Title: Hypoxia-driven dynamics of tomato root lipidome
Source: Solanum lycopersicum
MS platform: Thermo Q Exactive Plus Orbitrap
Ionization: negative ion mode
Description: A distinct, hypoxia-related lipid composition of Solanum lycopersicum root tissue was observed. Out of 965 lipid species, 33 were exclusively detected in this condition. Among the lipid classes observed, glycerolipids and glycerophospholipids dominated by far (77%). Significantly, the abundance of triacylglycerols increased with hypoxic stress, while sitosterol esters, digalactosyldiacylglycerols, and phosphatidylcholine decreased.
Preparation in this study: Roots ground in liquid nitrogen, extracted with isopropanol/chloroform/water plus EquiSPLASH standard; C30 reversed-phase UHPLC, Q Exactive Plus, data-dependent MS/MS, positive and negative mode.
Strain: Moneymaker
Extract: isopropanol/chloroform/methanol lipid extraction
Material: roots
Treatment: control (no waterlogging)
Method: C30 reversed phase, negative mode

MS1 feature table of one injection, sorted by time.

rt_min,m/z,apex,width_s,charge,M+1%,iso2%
0.11,134.9206,2.7e5,46,-,-,-
0.11,163.9209,6.4e4,12,-,-,-
0.24,115.9607,1.2e5,7,-,-,-
0.24,116.9691,5.6e4,7,-,-,-
0.26,144.8671,6.3e4,10,-,-,-
0.37,116.9236,8.4e4,7,-,-,-
0.37,159.9381,6.5e4,35,-,-,-
0.43,160.9345,2.3e5,43,-,-,-
0.50,115.8798,1.1e5,5,-,-,-
0.50,116.8871,5.6e4,5,-,-,-
0.55,106.0396,1.0e5,8,-,-,-
0.55,116.9238,6.9e4,17,-,-,-
0.59,115.8783,1.2e5,19,-,-,-
0.61,112.9977,7.3e4,9,-,-,-
0.67,215.8680,2.9e5,6,-,-,-
0.67,225.8970,2.8e5,5,-,-,-
0.67,146.9376,2.0e5,7,-,-,-
0.67,115.9154,1.2e5,13,-,-,-
0.67,115.9608,9.9e4,11,-,-,-
0.67,207.9307,9.1e4,6,-,-,-
0.67,232.9311,7.3e4,7,-,-,-
0.67,144.9802,6.8e4,10,-,-,-
0.70,100.9245,5.0e5,13,-,-,-
0.70,249.9781,1.8e5,7,-,-,-
0.70,187.9411,6.2e4,7,-,-,-
0.72,129.9352,7.2e4,16,-,-,-
0.77,342.8550,2.1e5,19,-,-,-
0.77,340.8596,9.1e4,31,-,-,-
0.77,144.9290,7.5e4,12,-,-,-
0.77,490.7861,5.5e4,17,-,-,-
0.82,130.9278,5.0e5,16,-,-,-
0.82,165.8935,3.6e5,5,-,-,-
0.82,261.9143,3.1e5,5,-,-,-
0.82,117.9239,2.0e5,13,-,-,-
0.85,112.9461,4.8e5,16,-,-,-
0.85,165.8364,2.9e5,17,-,-,-
0.85,183.8972,2.8e5,12,-,-,-
0.88,370.8232,4.9e5,9,-,-,-
0.88,348.8960,4.8e5,8,-,-,-
0.88,352.7628,4.6e5,6,-,-,-
0.88,272.8772,4.5e5,9,-,-,-
0.88,374.9068,4.2e5,6,-,-,-
0.88,222.8679,4.2e5,6,-,-,-
0.88,252.8194,4.2e5,6,-,-,-
0.88,354.8502,4.1e5,6,-,-,-
0.88,360.7945,4.1e5,6,-,-,-
0.88,250.8221,4.1e5,6,-,-,-
0.88,188.9147,4.0e5,8,-,-,-
0.88,396.8259,3.9e5,6,-,-,-
0.88,440.8077,3.8e5,6,-,-,-
0.88,308.9164,3.8e5,8,-,-,-
0.88,340.8644,3.5e5,9,-,-,-
0.88,312.7755,3.2e5,6,-,-,-
0.88,127.0364,3.1e5,11,-,-,-
0.88,421.0912,3.0e5,6,-,-,-
0.88,178.8856,2.9e5,8,-,-,-
0.88,212.9205,2.9e5,11,-,-,-
0.88,400.9097,2.8e5,8,-,-,-
0.88,358.1299,2.8e5,11,-,-,-
0.88,458.8682,2.7e5,6,-,-,-
0.88,366.0932,2.5e5,6,-,-,-
0.88,134.8639,2.5e5,9,-,-,-
0.88,234.0699,2.5e5,9,-,-,-
0.88,384.9356,2.5e5,6,-,-,-
0.88,202.8916,2.4e5,9,-,-,-
0.88,248.0928,2.2e5,9,-,-,-
0.88,187.0606,1.7e5,14,-,-,-
0.88,266.9327,1.7e5,9,-,-,-
0.88,162.8415,1.5e5,6,-,-,-
0.90,364.0961,5.5e5,9,-,-,-
0.90,330.8359,5.5e5,8,-,-,-
0.90,310.7782,5.4e5,8,-,-,-
0.90,318.8098,5.3e5,8,-,-,-
0.90,465.1995,5.3e5,9,-,-,-
0.90,382.8493,5.1e5,6,-,-,-
0.90,348.1011,4.8e5,9,1,32,-
0.90,388.7944,4.5e5,6,-,-,-
0.90,132.8666,4.4e5,9,-,-,-
0.90,391.0806,4.2e5,8,-,-,-
0.90,112.9797,4.2e5,9,-,-,-
0.90,111.0074,4.1e5,14,-,-,-
0.90,358.0831,4.0e5,8,-,-,-
0.90,129.9746,3.9e5,9,-,-,-
0.90,379.1620,3.8e5,13,-,-,-
0.90,176.8886,3.8e5,8,-,-,-
0.90,385.1145,3.7e5,9,-,-,-
0.90,364.8785,3.7e5,6,-,-,-
0.90,348.0540,3.6e5,6,-,-,-
0.90,240.7931,3.5e5,6,-,-,-
0.90,459.1644,3.4e5,9,-,-,-
0.90,290.8559,3.4e5,8,-,-,-
0.90,184.8309,3.1e5,6,-,-,-
0.90,304.7435,3.1e5,6,-,-,-
0.90,215.0325,3.0e5,6,-,-,-
0.90,351.1304,2.9e5,6,-,-,-
0.90,344.8212,2.7e5,6,-,-,-
0.90,464.8129,2.6e5,6,-,-,-
0.90,145.0132,2.4e5,13,-,-,-
0.90,405.1406,2.3e5,9,-,-,-
0.90,450.8367,2.2e5,6,-,-,-
0.90,431.1925,2.2e5,9,-,-,-
0.90,341.1016,2.1e5,9,-,-,-
0.90,384.7205,2.1e5,6,-,-,-
0.90,392.8779,2.1e5,6,-,-,-
0.90,324.7638,1.9e5,6,-,-,-
0.90,623.2404,1.8e5,14,-,-,-
0.90,281.0770,1.8e5,9,-,-,-
0.90,391.1615,1.7e5,13,-,-,-
0.90,225.0612,1.6e5,16,-,-,-
0.93,449.2035,5.4e5,13,-,-,-
0.93,226.9962,4.2e5,14,-,-,-
0.93,463.1831,3.6e5,11,-,-,-
0.93,316.8589,2.3e5,6,-,-,-
0.93,491.2138,2.3e5,11,-,-,-
0.93,411.1431,2.0e5,8,-,-,-
0.93,112.9894,2.0e5,17,-,-,-
0.93,497.2167,1.7e5,6,-,-,-
0.95,234.8591,5.6e5,8,-,-,-
0.95,212.8769,4.8e5,8,-,-,-
0.95,455.1696,4.4e5,9,-,-,-
0.95,112.9802,4.1e5,14,-,-,-
0.95,369.1322,4.1e5,9,-,-,-
0.95,236.8561,4.0e5,6,-,-,-
0.95,252.8304,3.8e5,6,-,-,-
0.95,176.8999,3.8e5,8,-,-,-
0.95,137.0344,3.6e5,11,-,-,-
0.95,453.1540,3.1e5,9,-,-,-
0.95,469.1932,3.0e5,14,-,-,-
0.95,214.8740,3.0e5,6,-,-,-
0.95,437.2036,2.3e5,8,-,-,-
0.95,250.0569,2.2e5,9,-,-,-
0.95,449.1671,2.1e5,11,-,-,-
0.95,507.2450,1.9e5,11,-,-,-
0.95,457.1669,1.8e5,6,-,-,-
0.95,481.1853,1.5e5,9,-,-,-
0.95,203.0556,1.5e5,9,-,-,-
0.95,381.1325,1.4e5,9,-,-,-
0.98,270.8911,5.5e5,8,-,-,-
0.98,232.9348,5.4e5,8,-,-,-
0.98,333.1113,5.0e5,8,-,-,-
0.98,293.0802,5.0e5,6,-,-,-
0.98,222.9058,5.0e5,6,-,-,-
0.98,439.1740,4.9e5,11,-,-,-
0.98,130.9430,4.8e5,8,-,-,-
0.98,431.2290,4.8e5,11,-,-,-
0.98,254.9166,4.6e5,8,-,-,-
0.98,231.0872,4.5e5,8,-,-,-
0.98,244.8879,4.5e5,6,-,-,-
0.98,307.0957,4.2e5,8,-,-,-
0.98,295.0955,4.1e5,8,-,-,-
0.98,248.9089,4.1e5,6,-,-,-
0.98,193.0500,4.0e5,8,-,-,-
0.98,335.1271,3.9e5,9,-,-,-
0.98,301.0717,3.8e5,11,-,-,-
0.98,483.2006,3.7e5,11,-,-,-
0.98,157.0108,3.7e5,6,-,-,-
0.98,365.1369,3.5e5,11,-,-,-
0.98,425.1589,3.5e5,11,-,-,-
0.98,189.0762,3.5e5,9,-,-,-
0.98,242.0249,3.3e5,9,-,-,-
0.98,172.0243,3.3e5,11,-,-,-
0.98,165.0185,3.2e5,13,-,-,-
0.98,351.1216,3.1e5,6,-,-,-
0.98,278.0883,3.1e5,11,-,-,-
0.98,112.9442,3.0e5,13,-,-,-
0.98,299.0907,3.0e5,6,-,-,-
0.98,297.1111,3.0e5,8,-,-,-
0.98,253.0848,2.9e5,8,-,-,-
0.98,245.1031,2.9e5,13,-,-,-
0.98,238.8800,2.9e5,6,-,-,-
0.98,223.0740,2.8e5,8,-,-,-
0.98,183.0656,2.8e5,11,-,-,-
0.98,477.2346,2.7e5,13,-,-,-
0.98,321.1113,2.6e5,8,-,-,-
0.98,103.0386,2.5e5,21,-,-,-
0.98,127.0389,2.5e5,14,-,-,-
0.98,243.0873,2.4e5,14,-,-,-
0.98,301.1202,2.2e5,13,-,-,-
0.98,505.2292,2.1e5,13,-,-,-
0.98,319.1316,2.0e5,9,-,-,-
0.98,196.0246,2.0e5,9,-,-,-
0.98,283.1189,1.8e5,8,-,-,-
0.98,169.0498,1.8e5,11,-,-,-
0.98,200.1287,1.7e5,8,-,-,-
0.98,211.0608,1.4e5,11,-,-,-
1.01,163.0391,5.5e5,9,-,-,-
1.01,337.1511,5.4e5,14,-,-,-
1.01,131.0337,5.3e5,14,-,-,-
1.01,203.0920,5.3e5,8,-,-,-
1.01,479.2141,5.2e5,11,-,-,-
1.01,117.0180,5.0e5,11,-,-,-
1.01,214.1445,4.8e5,8,-,-,-
1.01,238.0720,4.8e5,8,-,-,-
1.01,273.1347,4.8e5,8,-,-,-
1.01,122.0235,4.6e5,9,-,-,-
1.01,179.0342,4.3e5,9,-,-,-
1.01,289.1296,4.3e5,9,-,-,-
1.01,261.0981,4.2e5,8,-,-,-
1.01,155.0704,4.2e5,8,-,-,-
1.01,232.8832,4.2e5,6,-,-,-
1.01,115.0195,4.1e5,6,-,-,-
1.01,231.1236,4.1e5,10,-,-,-
1.01,493.2297,3.9e5,13,-,-,-
1.01,271.1188,3.9e5,8,-,-,-
1.01,271.1554,3.8e5,9,-,-,-
1.01,154.0136,3.8e5,6,-,-,-
1.01,417.2136,3.6e5,8,-,-,-
1.01,435.1878,3.5e5,14,-,-,-
1.01,301.1296,3.5e5,9,-,-,-
1.01,303.1088,3.4e5,9,-,-,-
1.01,192.9959,3.4e5,8,-,-,-
1.01,253.1083,3.3e5,8,-,-,-
1.01,213.0766,3.2e5,13,-,-,-
1.01,331.1404,3.1e5,8,-,-,-
1.01,343.2129,3.1e5,16,-,-,-
1.01,155.1068,2.9e5,8,-,-,-
1.01,195.0657,2.9e5,9,-,-,-
1.01,207.0658,2.9e5,11,-,-,-
1.01,357.1925,2.9e5,11,-,-,-
1.01,247.1187,2.8e5,11,-,-,-
1.01,479.2506,2.8e5,11,-,-,-
1.01,259.1189,2.8e5,13,-,-,-
1.01,249.0616,2.8e5,16,-,-,-
1.01,279.1281,2.7e5,6,-,-,-
1.01,161.0810,2.7e5,8,-,-,-
1.01,321.1463,2.6e5,11,-,-,-
1.01,299.1865,2.6e5,11,-,-,-
1.01,433.1723,2.6e5,14,-,-,-
1.01,115.0387,2.6e5,16,-,-,-
1.01,147.0440,2.5e5,6,-,-,-
1.01,267.1242,2.4e5,8,-,-,-
1.01,583.2607,2.4e5,6,-,-,-
1.01,297.1348,2.4e5,6,-,-,-
1.01,287.0023,2.3e5,16,-,-,-
1.01,287.1139,2.3e5,8,-,-,-
1.01,127.0752,2.3e5,10,-,-,-
1.01,219.1236,2.3e5,8,-,-,-
1.01,179.0706,2.2e5,9,-,-,-
1.01,403.1979,2.1e5,13,-,-,-
1.01,275.1505,2.0e5,6,-,-,-
1.01,301.2023,2.0e5,14,-,-,-
1.01,273.0982,2.0e5,8,-,-,-
1.01,261.9143,2.0e5,10,-,-,-
1.01,101.0594,1.9e5,17,-,-,-
1.01,289.1658,1.9e5,9,-,-,-
1.01,263.1137,1.8e5,8,-,-,-
1.01,237.0768,1.7e5,9,-,-,-
1.01,793.4385,1.6e5,8,-,-,-
1.01,233.1027,1.6e5,6,-,-,-
1.01,475.2185,1.5e5,11,-,-,-
1.01,375.1665,1.5e5,13,-,-,-
1.01,161.0445,1.3e5,21,-,-,-
1.03,283.1553,5.2e5,17,-,-,-
1.03,303.1451,4.6e5,13,-,-,-
1.03,143.0703,4.5e5,13,-,-,-
1.03,497.2241,4.0e5,8,-,-,-
1.03,181.0863,3.9e5,13,-,-,-
1.03,163.8394,3.8e5,8,-,-,-
1.03,135.0440,3.6e5,8,-,-,-
1.03,118.0285,3.2e5,6,-,-,-
1.03,285.1709,3.2e5,11,-,-,-
1.03,323.1867,3.2e5,13,-,-,-
1.03,325.1660,3.0e5,14,-,-,-
1.03,273.0901,2.9e5,6,-,-,-
1.03,167.1069,2.8e5,8,-,-,-
1.03,259.1552,2.7e5,13,-,-,-
1.03,209.0813,2.6e5,8,-,-,-
1.03,364.1771,2.5e5,13,-,-,-
1.03,341.1610,2.5e5,8,-,-,-
1.03,275.1138,2.4e5,8,-,-,-
1.03,166.0501,2.4e5,14,-,-,-
1.03,171.9461,2.3e5,10,-,-,-
1.03,347.1716,2.2e5,8,-,-,-
1.03,343.1766,2.1e5,11,-,-,-
1.03,569.2455,2.0e5,9,-,-,-
1.03,168.0294,1.9e5,8,-,-,-
1.03,167.0704,1.9e5,10,-,-,-
1.06,301.1659,5.1e5,11,-,-,-
1.06,183.1019,5.0e5,9,-,-,-
1.06,271.0284,4.9e5,8,-,-,-
1.06,307.1552,4.4e5,9,-,-,-
1.06,305.1179,4.4e5,9,-,-,-
1.06,251.0175,4.0e5,6,-,-,-
1.06,100.9245,3.6e5,14,-,-,-
1.06,311.1866,3.3e5,14,-,-,-
1.06,217.1442,2.8e5,11,-,-,-
1.06,125.0960,2.7e5,9,-,-,-
1.06,195.1021,2.2e5,8,-,-,-
1.06,321.1710,2.1e5,14,-,-,-
1.06,146.9219,2.0e5,9,-,-,-
1.06,287.1866,1.9e5,13,-,-,-
1.06,199.8826,1.9e5,13,-,-,-
1.06,355.1765,1.6e5,13,-,-,-
1.06,259.1916,1.3e5,11,-,-,-
1.06,266.1765,1.1e5,8,-,-,-
1.09,199.1334,4.8e5,11,-,-,-
1.09,185.1176,4.8e5,11,-,-,-
1.09,152.0343,3.9e5,11,-,-,-
1.09,273.0441,2.4e5,8,-,-,-
1.09,272.0358,1.3e5,10,-,-,-
1.09,150.0008,1.1e5,6,-,-,-
1.09,197.1541,1.1e5,8,-,-,-
1.11,332.1875,2.8e5,9,-,-,-
1.11,269.1760,2.3e5,16,-,-,-
1.11,353.1970,1.5e5,11,-,-,-
1.14,255.1602,4.9e5,33,-,-,-
1.14,315.1816,4.4e5,13,-,-,-
1.14,421.2086,4.1e5,8,-,-,-
1.14,382.1481,3.7e5,6,-,-,-
1.14,209.1542,3.2e5,10,-,-,-
1.14,337.1277,3.1e5,10,-,-,-
1.14,213.1491,2.6e5,10,-,-,-
1.14,346.2029,2.4e5,10,-,-,-
1.14,285.2073,2.2e5,13,-,-,-
1.14,314.1610,2.1e5,11,-,-,-
1.14,283.1917,1.6e5,13,-,-,-
1.14,177.0912,1.5e5,6,-,-,-
1.14,491.1929,1.4e5,6,-,-,-
1.14,191.1070,8.4e4,6,-,-,-
1.14,146.9264,7.7e4,10,-,-,-
1.17,299.1502,5.3e5,16,-,-,-
1.17,345.1557,4.8e5,8,-,-,-
1.17,268.1557,3.8e5,10,-,-,-
1.17,296.1503,3.8e5,11,-,-,-
1.17,211.1334,3.3e5,16,-,-,-
1.17,293.0142,3.3e5,6,-,-,-
1.17,318.1922,3.1e5,8,-,-,-
1.17,423.1639,3.1e5,8,-,-,-
1.17,392.0935,3.0e5,10,-,-,-
1.17,455.2222,3.0e5,6,-,-,-
1.17,152.0706,2.9e5,11,-,-,-
1.17,381.1532,2.7e5,10,-,-,-
1.17,435.2236,2.5e5,10,-,-,-
1.17,329.1971,2.4e5,11,-,-,-
1.17,293.3349,2.2e5,8,-,-,-
1.17,281.1759,1.9e5,13,-,-,-
1.17,279.1603,1.8e5,14,-,-,-
1.17,287.2228,1.7e5,14,-,-,-
1.17,395.2438,1.6e5,8,-,-,-
1.17,259.1101,1.5e5,11,-,-,-
1.17,339.2178,1.4e5,8,-,-,-
1.17,277.1445,1.4e5,11,-,-,-
1.17,351.2178,1.1e5,11,-,-,-
1.17,551.2499,1.1e5,6,-,-,-
1.19,201.1490,4.7e5,10,-,-,-
1.19,257.1758,4.3e5,8,-,-,-
1.19,207.1385,3.6e5,11,-,-,-
1.19,361.1636,3.2e5,6,-,-,-
1.19,172.8292,2.8e5,13,-,-,-
1.19,428.0697,2.5e5,6,-,-,-
1.19,225.1492,2.4e5,10,-,-,-
1.19,245.1758,2.1e5,8,-,-,-
1.19,307.1917,1.9e5,17,-,-,-
1.19,511.0958,1.4e5,6,-,-,-
1.19,239.1650,1.4e5,10,-,-,-
1.19,224.0924,1.2e5,8,-,-,-
1.19,571.2543,1.1e5,8,-,-,-
1.19,315.2177,1.1e5,8,-,-,-
1.19,343.1675,7.8e4,6,-,-,-
1.19,189.9307,6.2e4,13,-,-,-
1.22,122.8969,5.6e5,8,-,-,-
1.22,168.8353,4.4e5,10,-,-,-
1.22,363.1155,4.4e5,5,-,-,-
1.22,333.1355,4.0e5,5,-,-,-
1.22,321.8142,3.3e5,5,-,-,-
1.22,313.2385,3.3e5,13,-,-,-
1.22,249.1493,3.2e5,18,-,-,-
1.22,319.8172,3.1e5,6,-,-,-
1.22,243.0328,3.1e5,11,-,-,-
1.22,349.1093,3.0e5,5,-,-,-
1.22,242.0821,2.7e5,6,-,-,-
1.22,205.8392,2.6e5,6,-,-,-
1.22,207.8362,2.1e5,6,-,-,-
1.22,155.8646,2.1e5,5,-,-,-
1.22,271.1915,2.1e5,14,-,-,-
1.22,397.1480,1.9e5,13,-,-,-
1.22,339.2330,1.8e5,13,-,-,-
1.22,158.9800,1.4e5,21,-,-,-
1.22,299.2228,1.2e5,13,-,-,-
1.22,235.1336,1.2e5,8,-,-,-
1.22,143.1065,1.2e5,13,-,-,-
1.22,341.2333,1.2e5,10,-,-,-
1.22,255.8221,1.2e5,6,-,-,-
1.22,340.2129,1.1e5,10,-,-,-
1.22,158.0813,1.0e5,34,-,-,-
1.22,297.2072,9.7e4,13,-,-,-
1.25,170.8323,5.4e5,11,-,-,-
1.25,447.2751,3.0e5,5,-,-,-
1.25,414.0765,2.7e5,5,-,-,-
1.25,303.9728,2.7e5,6,-,-,-
1.25,293.8698,2.3e5,13,-,-,-
1.25,413.0786,2.3e5,6,-,-,-
1.25,473.2908,2.0e5,5,-,-,-
1.25,215.1648,1.9e5,34,-,-,-
1.25,305.9698,1.9e5,5,-,-,-
1.25,312.7690,1.8e5,6,-,-,-
1.25,174.8280,1.5e5,8,-,-,-
1.25,179.1136,1.4e5,13,-,-,-
1.25,288.0308,1.3e5,14,-,-,-
1.25,314.7660,1.2e5,6,-,-,-
